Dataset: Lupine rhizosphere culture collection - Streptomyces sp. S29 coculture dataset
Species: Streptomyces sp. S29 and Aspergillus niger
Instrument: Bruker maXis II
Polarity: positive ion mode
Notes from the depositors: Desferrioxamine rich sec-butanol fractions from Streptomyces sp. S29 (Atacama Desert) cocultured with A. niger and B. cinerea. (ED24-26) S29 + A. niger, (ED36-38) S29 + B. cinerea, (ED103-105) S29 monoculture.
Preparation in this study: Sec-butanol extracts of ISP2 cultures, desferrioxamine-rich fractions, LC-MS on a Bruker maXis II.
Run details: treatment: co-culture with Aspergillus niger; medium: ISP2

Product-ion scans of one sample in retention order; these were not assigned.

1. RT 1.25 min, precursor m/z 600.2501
BEGIN PEAKS
m_z = 600.2502, I = 100
m_z = 583.2220, I = 5
m_z = 598.2554, I = 5
m_z = 496.1547, I = 3
m_z = 414.1496, I = 3
m_z = 584.2243, I = 2
m_z = 582.2399, I = 1
m_z = 397.1226, I = 1
m_z = 314.0508, I = 1
m_z = 497.1578, I = 1
m_z = 315.0593, I = 1
m_z = 514.1653, I = 1
m_z = 453.2233, I = 1
m_z = 382.1850, I = 1
m_z = 481.2179, I = 1
m_z = 513.1784, I = 1
m_z = 297.0489, I = 1
m_z = 332.0632, I = 1
END PEAKS

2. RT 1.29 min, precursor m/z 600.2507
BEGIN PEAKS
m_z = 600.2502, I = 100
m_z = 583.2233, I = 5
m_z = 598.2532, I = 4
m_z = 414.1509, I = 4
m_z = 496.1551, I = 3
m_z = 584.2253, I = 2
m_z = 481.2194, I = 2
m_z = 399.2140, I = 2
m_z = 582.2416, I = 1
m_z = 397.1233, I = 1
m_z = 400.2172, I = 1
m_z = 412.1560, I = 1
m_z = 468.1606, I = 1
m_z = 299.0693, I = 1
m_z = 497.1590, I = 1
m_z = 425.1957, I = 1
m_z = 513.1799, I = 1
m_z = 597.3400, I = 1
END PEAKS

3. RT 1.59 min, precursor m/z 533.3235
BEGIN PEAKS
m_z = 533.3231, I = 100
m_z = 305.2144, I = 38
m_z = 429.2290, I = 23
m_z = 531.3445, I = 14
m_z = 347.2249, I = 9
m_z = 387.2195, I = 9
m_z = 430.2324, I = 7
m_z = 291.1990, I = 7
m_z = 385.2390, I = 6
m_z = 306.2163, I = 3
m_z = 243.1292, I = 2
m_z = 303.2339, I = 2
m_z = 388.2262, I = 2
m_z = 319.2282, I = 2
m_z = 333.2099, I = 2
END PEAKS

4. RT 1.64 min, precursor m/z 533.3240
BEGIN PEAKS
m_z = 533.3233, I = 100
m_z = 531.3441, I = 37
m_z = 305.2151, I = 36
m_z = 529.3644, I = 31
m_z = 429.2302, I = 20
m_z = 385.2398, I = 18
m_z = 347.2256, I = 14
m_z = 387.2192, I = 10
m_z = 345.2443, I = 9
m_z = 427.2507, I = 9
m_z = 530.3716, I = 8
m_z = 303.2353, I = 8
m_z = 291.2010, I = 8
m_z = 306.2184, I = 6
m_z = 267.1304, I = 6
m_z = 430.2332, I = 5
m_z = 388.2213, I = 5
m_z = 411.2534, I = 5
END PEAKS

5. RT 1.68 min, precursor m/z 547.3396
BEGIN PEAKS
m_z = 547.3395, I = 100
m_z = 319.2302, I = 22
m_z = 429.2292, I = 12
m_z = 305.2145, I = 5
m_z = 387.2190, I = 5
m_z = 347.2257, I = 4
m_z = 320.2333, I = 3
m_z = 430.2327, I = 3
m_z = 306.2179, I = 1
m_z = 401.2353, I = 1
END PEAKS

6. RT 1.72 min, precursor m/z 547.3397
BEGIN PEAKS
m_z = 547.3397, I = 100
m_z = 545.3601, I = 42
m_z = 319.2300, I = 20
m_z = 427.2504, I = 13
m_z = 385.2398, I = 11
m_z = 429.2291, I = 11
m_z = 305.2149, I = 5
m_z = 387.2195, I = 4
m_z = 347.2249, I = 3
m_z = 320.2336, I = 3
m_z = 428.2538, I = 2
m_z = 386.2425, I = 2
m_z = 303.2353, I = 2
m_z = 430.2325, I = 2
m_z = 267.1304, I = 2
END PEAKS

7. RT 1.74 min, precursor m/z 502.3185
BEGIN PEAKS
m_z = 319.2299, I = 100
m_z = 502.3183, I = 58
m_z = 401.2348, I = 55
m_z = 499.3178, I = 35
m_z = 484.3060, I = 25
m_z = 283.1262, I = 22
m_z = 320.2340, I = 14
m_z = 381.2090, I = 14
m_z = 384.2080, I = 14
m_z = 500.3195, I = 13
m_z = 385.2407, I = 12
m_z = 402.2367, I = 12
m_z = 386.2239, I = 11
m_z = 485.3114, I = 7
m_z = 302.2055, I = 5
m_z = 366.1969, I = 4
END PEAKS

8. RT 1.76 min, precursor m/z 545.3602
BEGIN PEAKS
m_z = 545.3602, I = 100
m_z = 303.2357, I = 29
m_z = 305.2151, I = 24
m_z = 443.2455, I = 15
m_z = 361.2409, I = 8
m_z = 385.2406, I = 6
m_z = 401.2352, I = 6
m_z = 243.1310, I = 6
m_z = 319.2303, I = 5
m_z = 304.2388, I = 4
m_z = 427.2507, I = 4
m_z = 444.2484, I = 2
m_z = 306.2179, I = 2
END PEAKS

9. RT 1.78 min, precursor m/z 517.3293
BEGIN PEAKS
m_z = 517.3290, I = 100
m_z = 319.2303, I = 44
m_z = 513.3337, I = 12
m_z = 401.2342, I = 7
m_z = 316.1466, I = 6
m_z = 320.2333, I = 6
m_z = 514.3361, I = 6
m_z = 399.2188, I = 5
m_z = 283.1257, I = 4
m_z = 502.3176, I = 3
m_z = 317.2135, I = 3
m_z = 301.1351, I = 2
m_z = 484.3070, I = 2
END PEAKS

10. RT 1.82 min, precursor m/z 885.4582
BEGIN PEAKS
m_z = 885.4580, I = 100
m_z = 867.4465, I = 16
m_z = 669.3733, I = 8
m_z = 868.4487, I = 4
m_z = 849.4337, I = 3
m_z = 670.3770, I = 3
m_z = 443.2448, I = 2
m_z = 639.3638, I = 2
m_z = 687.3832, I = 2
m_z = 561.3529, I = 1
m_z = 869.4493, I = 1
m_z = 427.2510, I = 1
m_z = 850.4384, I = 1
END PEAKS

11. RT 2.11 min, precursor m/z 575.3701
BEGIN PEAKS
m_z = 575.3702, I = 100
m_z = 319.2303, I = 24
m_z = 257.1463, I = 17
m_z = 457.2606, I = 9
m_z = 401.2346, I = 6
m_z = 320.2333, I = 3
m_z = 375.2555, I = 2
m_z = 258.1491, I = 2
m_z = 458.2632, I = 2
END PEAKS

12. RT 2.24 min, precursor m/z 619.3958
BEGIN PEAKS
m_z = 619.3959, I = 100
m_z = 301.1722, I = 17
m_z = 319.2300, I = 15
m_z = 401.2342, I = 6
m_z = 501.2852, I = 5
m_z = 320.2334, I = 2
m_z = 615.2672, I = 2
m_z = 419.2821, I = 2
m_z = 502.2893, I = 2
m_z = 302.1760, I = 2
m_z = 402.2378, I = 1
m_z = 616.2672, I = 1
m_z = 377.2352, I = 1
END PEAKS

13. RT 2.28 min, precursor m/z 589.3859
BEGIN PEAKS
m_z = 589.3861, I = 100
m_z = 319.2303, I = 19
m_z = 271.1621, I = 17
m_z = 401.2350, I = 9
m_z = 471.2761, I = 7
m_z = 347.2253, I = 3
m_z = 320.2337, I = 2
m_z = 272.1650, I = 2
m_z = 389.2714, I = 2
m_z = 472.2791, I = 1
m_z = 443.2442, I = 1
m_z = 402.2381, I = 1
m_z = 361.2406, I = 1
END PEAKS

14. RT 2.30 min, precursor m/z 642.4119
BEGIN PEAKS
m_z = 642.4115, I = 100
m_z = 640.3939, I = 8
m_z = 639.3634, I = 5
m_z = 638.3823, I = 3
m_z = 319.2305, I = 1
m_z = 305.2160, I = 1
m_z = 443.2460, I = 1
m_z = 480.1581, I = 1
m_z = 625.2507, I = 1
m_z = 640.2631, I = 1
m_z = 561.3536, I = 1
m_z = 414.1510, I = 1
m_z = 282.1781, I = 1
m_z = 624.2441, I = 1
m_z = 496.1576, I = 1
m_z = 309.1770, I = 1
m_z = 640.2984, I = 1
m_z = 553.2507, I = 1
END PEAKS

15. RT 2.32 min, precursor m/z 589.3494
BEGIN PEAKS
m_z = 347.2250, I = 100
m_z = 443.2452, I = 46
m_z = 361.2407, I = 27
m_z = 401.2346, I = 19
m_z = 429.2292, I = 16
m_z = 348.2280, I = 14
m_z = 444.2480, I = 12
m_z = 319.2300, I = 11
m_z = 243.1306, I = 10
m_z = 271.1618, I = 8
m_z = 283.1254, I = 5
m_z = 362.2431, I = 5
m_z = 471.2766, I = 4
END PEAKS

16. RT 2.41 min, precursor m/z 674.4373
BEGIN PEAKS
m_z = 674.4378, I = 100
m_z = 432.3133, I = 53
m_z = 443.2449, I = 32
m_z = 433.3158, I = 8
m_z = 444.2481, I = 6
m_z = 401.2343, I = 4
m_z = 243.1304, I = 3
END PEAKS

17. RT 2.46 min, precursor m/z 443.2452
BEGIN PEAKS
m_z = 283.1246, I = 100
m_z = 243.1303, I = 53
m_z = 401.2343, I = 52
m_z = 284.1283, I = 15
m_z = 443.2439, I = 9
m_z = 427.2964, I = 9
m_z = 409.2882, I = 9
m_z = 367.2666, I = 6
m_z = 244.1351, I = 5
m_z = 301.1348, I = 5
m_z = 423.3018, I = 4
m_z = 410.2908, I = 4
m_z = 402.2373, I = 4
END PEAKS

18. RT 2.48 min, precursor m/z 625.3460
BEGIN PEAKS
m_z = 625.3459, I = 100
m_z = 623.3691, I = 13
m_z = 305.1458, I = 3
m_z = 319.2297, I = 2
m_z = 622.0217, I = 2
m_z = 365.2111, I = 1
m_z = 505.2589, I = 1
END PEAKS

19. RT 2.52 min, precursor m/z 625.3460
BEGIN PEAKS
m_z = 625.3460, I = 100
m_z = 623.3693, I = 23
m_z = 305.1457, I = 3
m_z = 622.0217, I = 3
m_z = 319.2294, I = 2
m_z = 505.2593, I = 1
END PEAKS

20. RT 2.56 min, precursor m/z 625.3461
BEGIN PEAKS
m_z = 625.3467, I = 100
m_z = 621.3907, I = 74
m_z = 622.3936, I = 28
m_z = 623.3698, I = 17
m_z = 303.1667, I = 11
m_z = 622.0223, I = 8
m_z = 303.2354, I = 6
m_z = 385.2398, I = 5
m_z = 503.2805, I = 5
m_z = 319.2300, I = 5
m_z = 319.1613, I = 4
END PEAKS

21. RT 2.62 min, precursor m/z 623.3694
BEGIN PEAKS
m_z = 623.3696, I = 100
m_z = 319.1615, I = 38
m_z = 621.3904, I = 38
m_z = 305.2148, I = 19
m_z = 519.2758, I = 11
m_z = 401.2347, I = 6
m_z = 303.2354, I = 6
m_z = 320.1649, I = 6
m_z = 437.2706, I = 3
m_z = 520.2786, I = 3
m_z = 306.2174, I = 2
END PEAKS

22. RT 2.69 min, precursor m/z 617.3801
BEGIN PEAKS
m_z = 361.2401, I = 100
m_z = 257.1461, I = 70
m_z = 457.2598, I = 42
m_z = 615.4000, I = 33
m_z = 401.2340, I = 23
m_z = 362.2426, I = 17
m_z = 458.2629, I = 11
m_z = 258.1491, I = 10
m_z = 319.2297, I = 9
m_z = 614.2637, I = 8
m_z = 375.2553, I = 7
m_z = 443.2438, I = 7
m_z = 297.1768, I = 6
m_z = 283.1251, I = 4
END PEAKS

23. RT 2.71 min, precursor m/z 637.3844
BEGIN PEAKS
m_z = 637.3846, I = 100
m_z = 319.1613, I = 22
m_z = 319.2301, I = 15
m_z = 519.2753, I = 8
m_z = 401.2347, I = 6
m_z = 320.1646, I = 3
m_z = 320.2330, I = 2
m_z = 520.2784, I = 2
m_z = 437.2710, I = 2
END PEAKS

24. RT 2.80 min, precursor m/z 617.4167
BEGIN PEAKS
m_z = 617.4167, I = 100
m_z = 319.2303, I = 15
m_z = 299.1931, I = 13
m_z = 401.2350, I = 11
m_z = 499.3072, I = 6
m_z = 320.2332, I = 2
m_z = 300.1960, I = 2
m_z = 417.3027, I = 2
m_z = 500.3097, I = 1
m_z = 402.2377, I = 1
END PEAKS

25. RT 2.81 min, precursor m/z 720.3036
BEGIN PEAKS
m_z = 720.3037, I = 100
m_z = 718.4049, I = 16
m_z = 639.3969, I = 4
m_z = 718.3045, I = 3
m_z = 476.2806, I = 2
m_z = 443.2453, I = 2
m_z = 717.4248, I = 2
m_z = 276.1668, I = 2
m_z = 716.4267, I = 1
m_z = 401.2337, I = 1
m_z = 661.3756, I = 1
m_z = 404.2812, I = 1
m_z = 530.3909, I = 1
m_z = 565.1227, I = 1
m_z = 640.3995, I = 1
m_z = 717.3770, I = 1
m_z = 655.3626, I = 1
END PEAKS

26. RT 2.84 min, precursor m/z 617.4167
BEGIN PEAKS
m_z = 617.4167, I = 100
m_z = 319.2302, I = 15
m_z = 299.1930, I = 13
m_z = 401.2348, I = 10
m_z = 499.3071, I = 6
m_z = 320.2334, I = 2
m_z = 300.1961, I = 1
m_z = 402.2378, I = 1
m_z = 417.3020, I = 1
m_z = 500.3099, I = 1
END PEAKS

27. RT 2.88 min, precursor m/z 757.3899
BEGIN PEAKS
m_z = 515.2655, I = 100
m_z = 443.2451, I = 86
m_z = 516.2686, I = 21
m_z = 444.2478, I = 16
m_z = 757.3890, I = 10
m_z = 243.1304, I = 5
END PEAKS

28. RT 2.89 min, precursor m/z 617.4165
BEGIN PEAKS
m_z = 617.4164, I = 100
m_z = 319.2297, I = 15
m_z = 299.1927, I = 12
m_z = 401.2339, I = 10
m_z = 499.3064, I = 5
m_z = 614.2637, I = 4
m_z = 320.2336, I = 2
m_z = 615.2671, I = 2
m_z = 402.2365, I = 2
m_z = 417.3020, I = 2
m_z = 300.1956, I = 2
m_z = 500.3093, I = 1
m_z = 615.3997, I = 1
END PEAKS

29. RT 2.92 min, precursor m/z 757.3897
BEGIN PEAKS
m_z = 515.2655, I = 100
m_z = 443.2449, I = 87
m_z = 516.2678, I = 21
m_z = 444.2478, I = 16
m_z = 757.3905, I = 8
m_z = 243.1301, I = 6
m_z = 401.2342, I = 5
END PEAKS

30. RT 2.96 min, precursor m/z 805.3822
BEGIN PEAKS
m_z = 805.3829, I = 100
m_z = 577.3306, I = 49
m_z = 578.3331, I = 12
m_z = 319.2297, I = 5
m_z = 443.2438, I = 3
m_z = 803.3834, I = 3
m_z = 802.3855, I = 2
m_z = 525.3324, I = 2
m_z = 487.1586, I = 2
m_z = 559.3199, I = 2
END PEAKS
